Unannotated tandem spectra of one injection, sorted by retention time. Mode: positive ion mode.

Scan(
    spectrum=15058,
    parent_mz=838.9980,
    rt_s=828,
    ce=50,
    mz=[120.0807,518.9973],
    rel_int=[100,83]
)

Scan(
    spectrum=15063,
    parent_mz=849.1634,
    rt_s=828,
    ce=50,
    mz=[110.0714,129.1016,213.8909,401.0401,638.3702],
    rel_int=[100,37,32,32,32]
)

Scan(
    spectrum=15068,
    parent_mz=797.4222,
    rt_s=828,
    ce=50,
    mz=[410.0739,654.3614,671.6299,767.4549],
    rel_int=[71,70,70,100]
)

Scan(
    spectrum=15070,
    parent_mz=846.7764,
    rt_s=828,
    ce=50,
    mz=[110.0713,110.0957,120.0809,129.1021],
    rel_int=[100,11,31,24]
)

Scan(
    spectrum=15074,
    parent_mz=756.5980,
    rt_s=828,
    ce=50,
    mz=[84.0807,86.0966,110.0715,120.0811,666.3185],
    rel_int=[67,35,100,52,26]
)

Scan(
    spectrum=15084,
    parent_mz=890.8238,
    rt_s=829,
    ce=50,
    mz=[528.2476,538.2279,654.3647,656.3630,749.4482,767.4528,768.4509,772.4160,865.9768,866.5151],
    rel_int=[40,37,100,47,51,92,55,46,41,43]
)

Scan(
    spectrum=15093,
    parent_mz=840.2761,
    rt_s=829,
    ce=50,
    mz=[110.0713,117.0321,120.0812,129.1027,351.7284,422.0752],
    rel_int=[100,14,21,34,12,12]
)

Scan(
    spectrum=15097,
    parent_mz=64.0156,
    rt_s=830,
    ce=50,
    mz=[40.8786,44.9822,45.7392,46.9194,49.4273,51.0634,52.0050,53.6272,55.8896,59.6452],
    rel_int=[100,87,93,83,89,95,89,82,81,80]
)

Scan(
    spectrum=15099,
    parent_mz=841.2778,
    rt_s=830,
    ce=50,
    mz=[479.2666,553.3113,654.3639,655.3575,693.3833,767.4478,768.4509,772.4308,813.4251,820.4872],
    rel_int=[39,56,100,68,44,89,42,45,44,54]
)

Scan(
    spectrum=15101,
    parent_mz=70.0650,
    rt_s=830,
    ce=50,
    mz=[66.9732,70.0650],
    rel_int=[2,100]
)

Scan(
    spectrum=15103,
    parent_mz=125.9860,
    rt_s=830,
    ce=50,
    mz=[84.9598,85.0643,99.9065,108.0442],
    rel_int=[92,56,64,100]
)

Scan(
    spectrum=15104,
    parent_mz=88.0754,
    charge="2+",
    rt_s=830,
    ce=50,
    mz=[43.0178,64.8586,66.5012,70.0651,71.0492,75.6481,83.4511,88.0755],
    rel_int=[19,8,8,44,11,7,8,100]
)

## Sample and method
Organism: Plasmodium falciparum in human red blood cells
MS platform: Thermo Orbitrap Exploris 240
Treatment: vehicle (DMSO)
Strain: PfD7-GFP
Material: red blood cells
Time: 12 h
Health: infected
Sample: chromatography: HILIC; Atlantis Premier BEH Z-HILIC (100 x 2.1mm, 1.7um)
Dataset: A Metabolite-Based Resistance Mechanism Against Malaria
